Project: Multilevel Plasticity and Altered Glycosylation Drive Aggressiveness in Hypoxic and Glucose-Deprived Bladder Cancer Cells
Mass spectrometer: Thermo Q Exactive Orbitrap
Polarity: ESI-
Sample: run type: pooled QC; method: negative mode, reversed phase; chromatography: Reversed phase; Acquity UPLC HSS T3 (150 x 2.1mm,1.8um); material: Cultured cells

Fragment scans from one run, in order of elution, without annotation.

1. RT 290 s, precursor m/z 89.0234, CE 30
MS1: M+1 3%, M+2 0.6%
strong (>30%): 89.0234
weak (<5%): 53.1518 61.0780 62.0473 67.5592 75.3081

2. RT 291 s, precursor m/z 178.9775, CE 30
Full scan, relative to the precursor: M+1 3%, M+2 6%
strong (>30%): 90.9971 134.9873
medium (5-30%): 104.9271 178.9778
weak (<5%): 61.9872 90.9238 122.9586 135.9128 150.9538 164.9625

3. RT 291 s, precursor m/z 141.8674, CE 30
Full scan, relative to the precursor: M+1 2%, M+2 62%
strong (>30%): 123.9016 141.8675
medium (5-30%): 76.6891 87.3690 133.0253 137.2950
weak (<5%): 56.3279 97.2659

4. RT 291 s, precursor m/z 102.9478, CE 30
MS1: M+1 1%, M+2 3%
strong (>30%): 87.9243
medium (5-30%): 60.8754 64.6360 67.1359 72.5359 85.8782 90.4658

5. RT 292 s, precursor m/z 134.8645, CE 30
strong (>30%): 134.8648
medium (5-30%): 90.9969
weak (<5%): 52.0328 52.9291 67.0342 81.0426 84.9338 90.9240 124.1407

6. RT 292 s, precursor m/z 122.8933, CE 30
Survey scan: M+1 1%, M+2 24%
strong (>30%): 78.9971 122.8934
medium (5-30%): 56.0209 87.9241

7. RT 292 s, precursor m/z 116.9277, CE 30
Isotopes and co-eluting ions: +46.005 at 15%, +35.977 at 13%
strong (>30%): 116.9277
medium (5-30%): 99.9248
weak (<5%): 59.0127 66.0084 67.9323 71.0493 73.0283

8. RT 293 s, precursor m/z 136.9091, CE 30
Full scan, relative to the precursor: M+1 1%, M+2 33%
strong (>30%): 92.9190
medium (5-30%): 93.0335
weak (<5%): 50.0742 82.1107 93.9189

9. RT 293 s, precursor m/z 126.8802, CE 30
strong (>30%): 126.8803
medium (5-30%): 91.4243 96.7808 97.7445

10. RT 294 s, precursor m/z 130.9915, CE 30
strong (>30%): 61.9872
medium (5-30%): 102.9877
weak (<5%): 67.5693 77.7739 79.8297 84.4585 85.0648 106.3077 119.5688

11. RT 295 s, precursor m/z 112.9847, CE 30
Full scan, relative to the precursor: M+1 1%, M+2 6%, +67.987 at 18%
strong (>30%): 68.9946
weak (<5%): 112.9848

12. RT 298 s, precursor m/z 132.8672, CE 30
strong (>30%): 132.8671
medium (5-30%): 68.9945
weak (<5%): 73.9348 112.0860 112.9848 115.0027 116.9824

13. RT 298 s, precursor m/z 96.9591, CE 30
strong (>30%): 96.9591
medium (5-30%): 78.9579 79.9563

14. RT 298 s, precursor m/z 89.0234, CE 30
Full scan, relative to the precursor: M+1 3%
strong (>30%): 89.0233
weak (<5%): 52.7355 56.9613 58.2565

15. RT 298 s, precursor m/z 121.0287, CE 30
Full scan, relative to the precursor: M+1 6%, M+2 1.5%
strong (>30%): 121.0286
medium (5-30%): 93.0333
weak (<5%): 61.9871 74.8764

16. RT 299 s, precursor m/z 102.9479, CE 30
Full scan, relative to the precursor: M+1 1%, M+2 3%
strong (>30%): 59.0127 87.9243
medium (5-30%): 53.9116 97.1191

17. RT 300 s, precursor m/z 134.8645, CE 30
strong (>30%): 134.8647
medium (5-30%): 90.9970
weak (<5%): 54.9553 70.0463 102.0439

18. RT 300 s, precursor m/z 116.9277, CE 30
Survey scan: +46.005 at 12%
strong (>30%): 116.9277
medium (5-30%): 99.9248
weak (<5%): 66.0083 73.0283 90.0085

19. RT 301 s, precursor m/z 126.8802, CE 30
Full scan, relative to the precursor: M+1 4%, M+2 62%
strong (>30%): 126.8801
medium (5-30%): 53.1225 53.6026 57.7945 57.8003 58.7371 63.4965 69.8323 83.5611 85.7004
weak (<5%): 50.1823

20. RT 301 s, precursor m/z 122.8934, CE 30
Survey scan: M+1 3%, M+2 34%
strong (>30%): 122.8932
medium (5-30%): 78.9968 85.9492 87.9246

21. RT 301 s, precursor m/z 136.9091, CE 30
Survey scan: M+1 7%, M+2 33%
strong (>30%): 92.9190
medium (5-30%): 93.0336 108.0213
weak (<5%): 100.8495 108.9368

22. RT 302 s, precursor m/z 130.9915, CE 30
strong (>30%): 61.9872
medium (5-30%): 102.9877
weak (<5%): 85.0646 87.0441 120.9647 128.0648

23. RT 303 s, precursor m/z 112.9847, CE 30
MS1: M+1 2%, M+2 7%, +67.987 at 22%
strong (>30%): 68.9946
weak (<5%): 112.9850

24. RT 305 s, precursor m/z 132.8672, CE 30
strong (>30%): 132.8672
medium (5-30%): 68.9945
weak (<5%): 71.0122 105.8449 112.9844

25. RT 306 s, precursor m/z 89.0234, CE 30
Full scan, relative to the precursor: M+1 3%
strong (>30%): 89.0234
weak (<5%): 50.9193 69.9903 87.0076

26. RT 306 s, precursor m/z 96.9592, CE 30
strong (>30%): 96.9591
medium (5-30%): 78.9580
weak (<5%): 79.9562

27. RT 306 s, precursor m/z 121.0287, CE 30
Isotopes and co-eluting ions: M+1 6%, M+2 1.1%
strong (>30%): 121.0288
medium (5-30%): 93.0337
weak (<5%): 54.0240 54.2684 55.8136 70.7752 71.3093 85.3008 92.4650 101.7323

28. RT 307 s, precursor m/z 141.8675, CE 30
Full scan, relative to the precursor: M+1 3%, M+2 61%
strong (>30%): 123.9012 141.8675
medium (5-30%): 77.8783
weak (<5%): 56.5681 60.6738 65.7598

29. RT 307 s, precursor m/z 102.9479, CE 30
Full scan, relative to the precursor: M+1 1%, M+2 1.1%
strong (>30%): 87.9242
medium (5-30%): 63.9912 73.9669

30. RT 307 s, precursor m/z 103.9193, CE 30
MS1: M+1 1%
strong (>30%): 103.9192
medium (5-30%): 87.9242
weak (<5%): 58.4399 61.9872 67.3227

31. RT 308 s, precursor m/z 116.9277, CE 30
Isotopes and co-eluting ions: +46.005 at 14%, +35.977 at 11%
strong (>30%): 116.9277
medium (5-30%): 99.9248
weak (<5%): 59.0124 66.0086 70.9583 73.0284

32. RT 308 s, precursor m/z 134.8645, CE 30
strong (>30%): 134.8647
weak (<5%): 52.0177 90.9233 90.9973 115.9406

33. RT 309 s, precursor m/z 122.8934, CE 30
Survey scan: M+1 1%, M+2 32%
strong (>30%): 122.8935
medium (5-30%): 78.9969 80.0559 87.9244 95.0128

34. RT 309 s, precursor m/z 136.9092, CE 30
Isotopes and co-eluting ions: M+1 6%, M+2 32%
strong (>30%): 92.9189
medium (5-30%): 87.9239 93.0335 108.0208
weak (<5%): 108.9358

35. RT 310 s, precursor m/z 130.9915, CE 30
strong (>30%): 61.9872
medium (5-30%): 102.9880
weak (<5%): 85.0648 109.0361

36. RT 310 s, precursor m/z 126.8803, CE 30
strong (>30%): 126.8804
medium (5-30%): 71.9458 83.0494 105.0092

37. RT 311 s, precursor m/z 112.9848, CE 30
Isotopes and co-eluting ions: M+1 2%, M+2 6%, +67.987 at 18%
strong (>30%): 68.9946
weak (<5%): 112.9847

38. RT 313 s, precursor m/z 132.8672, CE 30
strong (>30%): 132.8672
medium (5-30%): 68.9945
weak (<5%): 51.9646 99.0880 112.9852 115.8370 117.9723 122.8691 124.9948 130.0093

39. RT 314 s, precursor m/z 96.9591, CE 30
strong (>30%): 96.9591
medium (5-30%): 78.9579
weak (<5%): 79.9563

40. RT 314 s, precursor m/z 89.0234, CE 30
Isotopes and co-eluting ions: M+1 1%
strong (>30%): 89.0234
weak (<5%): 51.7401 53.8509 59.1823

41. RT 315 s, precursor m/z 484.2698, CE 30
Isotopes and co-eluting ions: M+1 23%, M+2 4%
strong (>30%): 199.1705
medium (5-30%): 424.2490
weak (<5%): 78.9580 200.1747 425.2522

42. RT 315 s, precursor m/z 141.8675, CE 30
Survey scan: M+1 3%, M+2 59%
strong (>30%): 141.8676
medium (5-30%): 123.9013
weak (<5%): 56.6086 63.1887 63.1919 63.8445 91.7734 92.6259 97.4657 112.3589

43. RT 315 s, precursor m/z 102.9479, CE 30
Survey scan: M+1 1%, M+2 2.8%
strong (>30%): 87.9242
medium (5-30%): 57.9143 73.0287

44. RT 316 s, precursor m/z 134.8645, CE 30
strong (>30%): 134.8648
weak (<5%): 63.9502 69.9543 90.9235 90.9967 91.9220

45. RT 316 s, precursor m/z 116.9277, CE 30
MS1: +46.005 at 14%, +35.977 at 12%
strong (>30%): 116.9278
medium (5-30%): 99.9248
weak (<5%): 56.0089 59.0125 66.0085 73.0283 76.9647 100.9250

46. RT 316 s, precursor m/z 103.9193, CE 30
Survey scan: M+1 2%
strong (>30%): 103.9194
medium (5-30%): 87.9241
weak (<5%): 51.2254 54.1885 54.9909 55.7445

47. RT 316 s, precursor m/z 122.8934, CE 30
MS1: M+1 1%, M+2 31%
strong (>30%): 122.8933
medium (5-30%): 57.9836 78.9970 87.9243 95.0136 108.0713 108.0785

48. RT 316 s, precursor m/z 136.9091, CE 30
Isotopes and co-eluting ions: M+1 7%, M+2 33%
strong (>30%): 92.9189
medium (5-30%): 93.0335 108.0205
weak (<5%): 60.0167 74.0948 87.9246

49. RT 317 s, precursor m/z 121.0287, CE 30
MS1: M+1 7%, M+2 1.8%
strong (>30%): 121.0287
medium (5-30%): 93.0336
weak (<5%): 63.9549 67.0901 92.9589 97.0964

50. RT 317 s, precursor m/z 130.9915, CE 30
strong (>30%): 61.9872
medium (5-30%): 102.9877
weak (<5%): 130.9911

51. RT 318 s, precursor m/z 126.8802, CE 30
strong (>30%): 126.8803
medium (5-30%): 56.4785 93.6314

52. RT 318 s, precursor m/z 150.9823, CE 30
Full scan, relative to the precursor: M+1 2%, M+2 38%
strong (>30%): 63.0020 106.9922
medium (5-30%): 94.9920 136.0158
weak (<5%): 61.9872 76.9813 104.9276 106.9565 117.0145 122.9517 150.9829

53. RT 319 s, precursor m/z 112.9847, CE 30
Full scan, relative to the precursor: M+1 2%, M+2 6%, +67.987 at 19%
strong (>30%): 68.9946
weak (<5%): 61.9871 112.9848

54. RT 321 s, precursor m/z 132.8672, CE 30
strong (>30%): 132.8672
medium (5-30%): 68.9944
weak (<5%): 65.9326 71.0125

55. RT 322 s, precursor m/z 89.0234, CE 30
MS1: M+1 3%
strong (>30%): 89.0234
weak (<5%): 51.3810 56.1921 59.7530 61.4012 62.7862 65.6057 71.0127 87.4341

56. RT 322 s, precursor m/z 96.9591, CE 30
strong (>30%): 96.9591
medium (5-30%): 78.9579 79.9562

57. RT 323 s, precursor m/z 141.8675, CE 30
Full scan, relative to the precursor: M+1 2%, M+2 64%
strong (>30%): 141.8677
medium (5-30%): 74.9166 123.9015
weak (<5%): 66.0806

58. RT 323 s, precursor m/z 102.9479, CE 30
strong (>30%): 87.9244
medium (5-30%): 59.0125 91.1054

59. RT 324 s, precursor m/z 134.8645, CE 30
strong (>30%): 134.8648
weak (<5%): 64.0880 77.0681 90.9969 91.9220 99.9083

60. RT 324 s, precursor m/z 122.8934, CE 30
strong (>30%): 122.8937
medium (5-30%): 58.0171 78.9969 87.9244 94.9794 95.0129

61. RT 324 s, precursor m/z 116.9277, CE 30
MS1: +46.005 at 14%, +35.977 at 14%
strong (>30%): 116.9277
medium (5-30%): 99.9248
weak (<5%): 66.0084 71.0494 73.0284 91.0709

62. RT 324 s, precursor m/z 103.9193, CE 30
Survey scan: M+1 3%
strong (>30%): 103.9193
weak (<5%): 55.9496 61.9871 62.0175

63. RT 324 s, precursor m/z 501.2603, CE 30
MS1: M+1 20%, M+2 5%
strong (>30%): 61.9872
weak (<5%): 199.1719

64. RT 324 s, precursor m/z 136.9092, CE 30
strong (>30%): 92.9190
medium (5-30%): 93.0335 108.0210
weak (<5%): 87.9241 98.0626

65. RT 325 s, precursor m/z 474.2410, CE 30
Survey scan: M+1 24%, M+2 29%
strong (>30%): 199.1705
medium (5-30%): 78.9579 224.0703 424.2491
weak (<5%): 152.9952 164.9814 168.0428 200.1740

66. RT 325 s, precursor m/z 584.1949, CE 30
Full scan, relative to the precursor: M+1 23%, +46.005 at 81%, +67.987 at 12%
strong (>30%): 78.9580
medium (5-30%): 199.1703 210.0546 224.0702 431.9516 524.1758
weak (<5%): 138.9805 164.9728 164.9847 189.9686 208.0725 245.7451 282.8792 431.8947 478.5469 480.1852

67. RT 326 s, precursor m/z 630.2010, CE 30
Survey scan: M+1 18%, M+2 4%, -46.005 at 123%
strong (>30%): 102.9479 146.9381
medium (5-30%): 61.9871 78.9580 87.9242 101.9510 103.9195 145.9413 189.9324 190.9285 191.9459 524.1745
weak (<5%): 102.9225 164.9746 210.0545 224.0709 431.9454 480.1823

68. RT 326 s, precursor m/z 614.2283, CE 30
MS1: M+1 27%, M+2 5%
strong (>30%): 146.9607 174.9558
medium (5-30%): 118.9657
weak (<5%): 61.9871 147.9641 153.1593 164.9745 208.7840 208.8040 406.7077 452.1229 486.7546 584.8195

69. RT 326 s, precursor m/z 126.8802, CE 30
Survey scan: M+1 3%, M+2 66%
strong (>30%): 126.8803
weak (<5%): 58.6844 61.5180 65.0015 82.6971 83.0487 86.4912 92.2327

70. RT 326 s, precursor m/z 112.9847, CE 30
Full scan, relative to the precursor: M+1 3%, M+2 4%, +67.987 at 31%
strong (>30%): 68.9946
weak (<5%): 112.9850

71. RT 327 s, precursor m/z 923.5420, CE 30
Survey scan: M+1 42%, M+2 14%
strong (>30%): 199.1704
medium (5-30%): 424.2487 484.2698
weak (<5%): 78.9579 200.1742 224.0694

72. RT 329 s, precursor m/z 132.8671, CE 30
strong (>30%): 132.8672
medium (5-30%): 68.9947
weak (<5%): 63.9691 112.9846

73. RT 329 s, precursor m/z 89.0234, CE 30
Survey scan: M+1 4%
strong (>30%): 89.0234
weak (<5%): 58.8630 59.0125 67.1301 70.3045 71.0124 82.8371

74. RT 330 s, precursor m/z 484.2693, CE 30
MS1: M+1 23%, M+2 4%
strong (>30%): 199.1705
medium (5-30%): 78.9580 424.2488
weak (<5%): 152.9961 164.9752 200.1741 224.0698 425.2531
